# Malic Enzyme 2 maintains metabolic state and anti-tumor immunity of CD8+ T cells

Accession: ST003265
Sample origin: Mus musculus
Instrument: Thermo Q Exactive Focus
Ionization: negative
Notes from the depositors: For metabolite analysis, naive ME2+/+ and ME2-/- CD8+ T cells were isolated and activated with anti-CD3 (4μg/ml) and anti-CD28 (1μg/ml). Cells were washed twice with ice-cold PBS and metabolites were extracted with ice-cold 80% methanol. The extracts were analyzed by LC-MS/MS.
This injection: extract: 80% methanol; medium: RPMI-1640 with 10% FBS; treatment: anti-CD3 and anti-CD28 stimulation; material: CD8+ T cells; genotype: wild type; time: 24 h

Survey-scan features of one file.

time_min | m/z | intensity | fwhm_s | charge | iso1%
14.58 | 296.895 | 2.2e6 | 7 | - | -
14.58 | 587.798 | 2.0e6 | 5 | - | -
14.58 | 532.842 | 2.0e6 | 6 | - | -
14.58 | 516.827 | 1.9e6 | 5 | - | -
14.58 | 467.838 | 1.9e6 | 5 | - | -
14.58 | 292.924 | 1.8e6 | 6 | - | -
14.58 | 565.815 | 1.8e6 | 5 | - | -
14.58 | 429.841 | 1.6e6 | 6 | - | -
14.58 | 426.858 | 1.5e6 | 9 | - | -
14.58 | 609.779 | 1.5e6 | 6 | - | -
14.58 | 460.819 | 1.5e6 | 6 | - | -
14.58 | 218.933 | 1.4e6 | 7 | - | -
14.58 | 636.786 | 1.3e6 | 5 | - | -
14.58 | 158.926 | 1.3e6 | 7 | - | -
14.58 | 438.837 | 1.3e6 | 7 | - | -
14.58 | 658.768 | 1.2e6 | 5 | - | -
14.58 | 338.892 | 1.1e6 | 5 | - | -
14.58 | 538.767 | 1.1e6 | 7 | - | -
14.58 | 300.867 | 9.4e5 | 7 | - | -
14.58 | 80.963 | 8.6e5 | 8 | - | -
14.58 | 838.706 | 7.4e5 | 5 | - | -
14.58 | 196.951 | 7.1e5 | 5 | - | -
14.58 | 519.789 | 6.9e5 | 6 | - | -
14.58 | 590.759 | 6.8e5 | 5 | - | -
14.58 | 658.726 | 6.8e5 | 6 | - | -
14.58 | 458.852 | 6.1e5 | 5 | - | -
14.58 | 578.811 | 5.8e5 | 5 | - | -
14.58 | 418.883 | 5.2e5 | 8 | - | -
14.58 | 508.798 | 5.1e5 | 7 | - | -
14.58 | 138.020 | 4.6e5 | 289 | - | -
14.60 | 440.832 | 2.3e6 | 6 | - | -
14.60 | 560.790 | 2.1e6 | 5 | - | -
14.60 | 582.773 | 2.0e6 | 5 | - | -
14.60 | 571.782 | 1.9e6 | 6 | - | -
14.60 | 266.906 | 1.8e6 | 7 | - | -
14.60 | 322.849 | 1.7e6 | 8 | - | -
14.60 | 784.693 | 1.7e6 | 5 | - | -
14.60 | 631.761 | 1.2e6 | 5 | - | -
14.60 | 448.840 | 1.2e6 | 9 | - | -
14.60 | 200.923 | 1.1e6 | 7 | - | -
14.60 | 691.741 | 8.4e5 | 5 | - | -
14.60 | 482.801 | 7.8e5 | 5 | - | -
14.60 | 404.876 | 6.4e5 | 6 | - | -
14.60 | 129.056 | 4.7e5 | 106 | - | -
14.62 | 503.815 | 2.4e6 | 5 | - | -
14.62 | 96.972 | 2.4e6 | 12 | - | -
14.62 | 432.845 | 2.2e6 | 7 | - | -
14.62 | 288.888 | 2.1e6 | 7 | - | -
14.62 | 242.966 | 2.1e6 | 13 | - | -
14.62 | 746.738 | 2.0e6 | 6 | - | -
14.62 | 525.839 | 2.0e6 | 5 | - | -
14.62 | 533.784 | 1.9e6 | 5 | - | -
14.62 | 768.719 | 1.9e6 | 5 | - | -
14.62 | 306.898 | 1.8e6 | 9 | - | -
14.62 | 324.885 | 1.7e6 | 10 | - | -
14.62 | 391.843 | 1.7e6 | 7 | - | -
14.62 | 522.877 | 1.7e6 | 8 | - | -
14.62 | 96.967 | 1.6e6 | 6 | - | -
14.62 | 637.811 | 1.5e6 | 6 | - | -
14.62 | 686.716 | 1.4e6 | 6 | - | -
14.62 | 604.797 | 1.3e6 | 7 | - | -
14.62 | 495.870 | 1.3e6 | 7 | - | -
14.62 | 724.756 | 1.2e6 | 5 | - | -
14.62 | 574.786 | 1.2e6 | 6 | - | -
14.62 | 384.823 | 1.2e6 | 11 | - | -
14.62 | 470.822 | 1.1e6 | 7 | - | -
14.62 | 96.957 | 1.1e6 | 11 | - | -
14.62 | 664.818 | 9.8e5 | 5 | - | -
14.62 | 626.862 | 9.7e5 | 9 | - | -
14.62 | 806.676 | 8.8e5 | 6 | - | -
14.62 | 344.831 | 8.5e5 | 6 | - | -
14.62 | 242.882 | 7.0e5 | 8 | - | -
14.62 | 388.902 | 6.6e5 | 8 | - | -
14.62 | 444.845 | 5.1e5 | 8 | - | -
14.62 | 360.936 | 5.1e5 | 13 | - | -
14.64 | 492.887 | 2.2e6 | 10 | - | -
14.64 | 448.005 | 2.2e6 | 6 | - | -
14.64 | 655.110 | 1.9e6 | 8 | - | -
14.64 | 544.859 | 1.8e6 | 8 | - | -
14.64 | 686.800 | 1.8e6 | 6 | - | -
14.64 | 443.836 | 1.7e6 | 5 | - | -
14.64 | 454.868 | 1.6e6 | 7 | - | -
14.64 | 446.881 | 1.6e6 | 8 | - | -
14.64 | 607.842 | 1.3e6 | 8 | - | -
14.64 | 596.810 | 1.2e6 | 7 | - | -
14.64 | 530.008 | 1.1e6 | 6 | - | -
14.64 | 850.723 | 1.0e6 | 6 | - | -
14.64 | 604.880 | 1.0e6 | 9 | - | -
14.64 | 240.948 | 9.1e5 | 12 | - | -
14.64 | 366.920 | 8.5e5 | 8 | - | -
14.64 | 618.833 | 8.3e5 | 6 | - | -
14.64 | 577.873 | 8.0e5 | 5 | - | -
14.64 | 552.825 | 7.6e5 | 7 | - | -
14.64 | 545.983 | 6.6e5 | 6 | - | -
14.64 | 155.002 | 5.6e5 | 23 | - | -
14.64 | 440.948 | 5.3e5 | 13 | - | -
14.66 | 752.829 | 2.3e6 | 5 | - | -
14.66 | 160.962 | 2.2e6 | 14 | - | -
14.66 | 305.069 | 2.0e6 | 7 | - | -
14.66 | 834.832 | 1.8e6 | 7 | - | -
14.66 | 322.951 | 1.8e6 | 12 | - | -
14.66 | 629.866 | 1.8e6 | 6 | - | -
14.66 | 677.092 | 1.8e6 | 7 | - | -
14.66 | 599.897 | 1.7e6 | 7 | - | -
14.66 | 558.896 | 1.7e6 | 6 | - | -
14.66 | 812.851 | 1.6e6 | 8 | - | -
14.66 | 186.939 | 1.6e6 | 15 | - | -
14.66 | 670.826 | 1.6e6 | 7 | - | -
14.66 | 588.864 | 1.5e6 | 8 | - | -
14.66 | 517.894 | 1.4e6 | 7 | - | -
14.66 | 569.886 | 1.2e6 | 5 | - | -
14.66 | 872.789 | 1.2e6 | 6 | - | -
14.66 | 462.939 | 1.2e6 | 12 | - | -
14.66 | 468.993 | 1.2e6 | 5 | - | -
14.66 | 916.836 | 1.2e6 | 6 | - | -
14.66 | 566.924 | 1.1e6 | 8 | - | -
14.66 | 426.936 | 1.1e6 | 14 | - | -
14.66 | 536.872 | 1.1e6 | 6 | - | -
14.66 | 656.894 | 1.0e6 | 8 | - | -
14.66 | 372.928 | 1.0e6 | 9 | - | -
14.66 | 648.928 | 8.5e5 | 7 | - | -
14.66 | 476.892 | 8.4e5 | 5 | - | -
14.66 | 143.024 | 3.5e5 | 7 | - | -
14.68 | 610.930 | 2.0e6 | 8 | - | -
14.68 | 574.890 | 1.8e6 | 9 | - | -
14.68 | 640.899 | 1.7e6 | 6 | - | -
14.68 | 178.975 | 1.7e6 | 11 | - | -
14.68 | 570.946 | 1.5e6 | 8 | - | -
14.68 | 596.955 | 1.4e6 | 18 | - | -
14.68 | 487.925 | 1.3e6 | 6 | - | -
14.68 | 539.917 | 1.2e6 | 10 | - | -
14.68 | 651.932 | 1.1e6 | 10 | - | -
14.68 | 651.890 | 1.1e6 | 8 | - | -
14.68 | 632.912 | 1.0e6 | 5 | - | -
14.68 | 116.973 | 9.8e5 | 8 | - | -
14.68 | 143.992 | 9.7e5 | 16 | - | -
14.68 | 529.945 | 9.0e5 | 10 | - | -
14.68 | 498.916 | 8.7e5 | 8 | - | -
14.68 | 340.016 | 7.6e5 | 6 | - | -
14.68 | 254.927 | 6.5e5 | 8 | - | -
14.68 | 320.998 | 6.1e5 | 8 | - | -
14.70 | 618.937 | 1.8e6 | 17 | - | -
14.70 | 454.931 | 1.4e6 | 10 | - | -
14.70 | 621.920 | 1.4e6 | 8 | - | -
14.70 | 569.928 | 1.4e6 | 10 | - | -
14.70 | 590.943 | 1.4e6 | 12 | - | -
14.70 | 580.919 | 1.4e6 | 8 | - | -
14.70 | 171.139 | 1.2e6 | 94 | - | -
14.70 | 662.922 | 1.1e6 | 13 | - | -
14.70 | 878.879 | 1.1e6 | 10 | - | -
14.70 | 551.452 | 9.9e5 | 9 | - | -
14.70 | 543.942 | 9.7e5 | 8 | - | -
14.70 | 656.915 | 8.6e5 | 8 | - | -
14.70 | 154.028 | 8.2e5 | 9 | - | -
14.72 | 303.935 | 2.3e6 | 6 | - | -
14.72 | 633.957 | 2.3e6 | 16 | 1 | 27
14.72 | 611.948 | 1.4e6 | 7 | - | -
14.72 | 508.939 | 1.3e6 | 14 | - | -
14.72 | 112.986 | 1.3e6 | 32 | - | -
14.72 | 782.944 | 1.1e6 | 16 | - | -
14.72 | 625.946 | 1.1e6 | 8 | - | -
14.72 | 236.031 | 1.1e6 | 7 | - | -
14.72 | 796.876 | 9.6e5 | 7 | - | -
14.72 | 703.924 | 8.2e5 | 13 | - | -
14.72 | 715.458 | 7.2e5 | 18 | - | -
14.72 | 591.910 | 6.6e5 | 6 | - | -
14.72 | 70.328 | 6.3e5 | 18 | - | -
14.72 | 692.933 | 6.2e5 | 8 | - | -
14.72 | 232.966 | 5.5e5 | 9 | - | -
14.72 | 445.960 | 5.3e5 | 6 | - | -
14.72 | 143.108 | 5.1e5 | 6 | - | -
14.74 | 631.948 | 2.1e6 | 7 | - | -
14.74 | 259.971 | 2.1e6 | 7 | - | -
14.74 | 938.901 | 1.7e6 | 10 | - | -
14.74 | 341.974 | 1.7e6 | 7 | - | -
14.74 | 664.972 | 1.4e6 | 18 | - | -
14.74 | 539.960 | 1.4e6 | 8 | - | -
14.74 | 621.962 | 1.1e6 | 17 | - | -
14.74 | 281.953 | 1.1e6 | 6 | - | -
14.74 | 509.949 | 1.1e6 | 10 | - | -
14.74 | 674.456 | 1.1e6 | 20 | - | -
14.74 | 693.951 | 9.7e5 | 18 | - | -
14.74 | 738.918 | 9.1e5 | 9 | - | -
14.74 | 666.946 | 8.9e5 | 10 | - | -
14.74 | 447.996 | 8.6e5 | 6 | - | -
14.74 | 544.942 | 8.0e5 | 13 | - | -
14.74 | 795.955 | 7.8e5 | 6 | - | -
14.74 | 609.882 | 7.8e5 | 6 | - | -
14.74 | 541.967 | 5.5e5 | 11 | - | -
14.76 | 331.000 | 2.3e6 | 45 | - | -
14.76 | 536.934 | 1.9e6 | 15 | - | -
14.76 | 700.941 | 1.7e6 | 16 | - | -
14.76 | 713.951 | 1.6e6 | 6 | - | -
14.76 | 311.985 | 1.5e6 | 7 | - | -
14.76 | 448.969 | 1.4e6 | 13 | - | -
14.76 | 363.956 | 1.4e6 | 7 | - | -
14.76 | 393.988 | 1.4e6 | 6 | - | -
14.76 | 530.000 | 1.2e6 | 7 | - | -
14.76 | 685.936 | 1.1e6 | 7 | - | -
14.76 | 208.000 | 9.2e5 | 8 | - | -
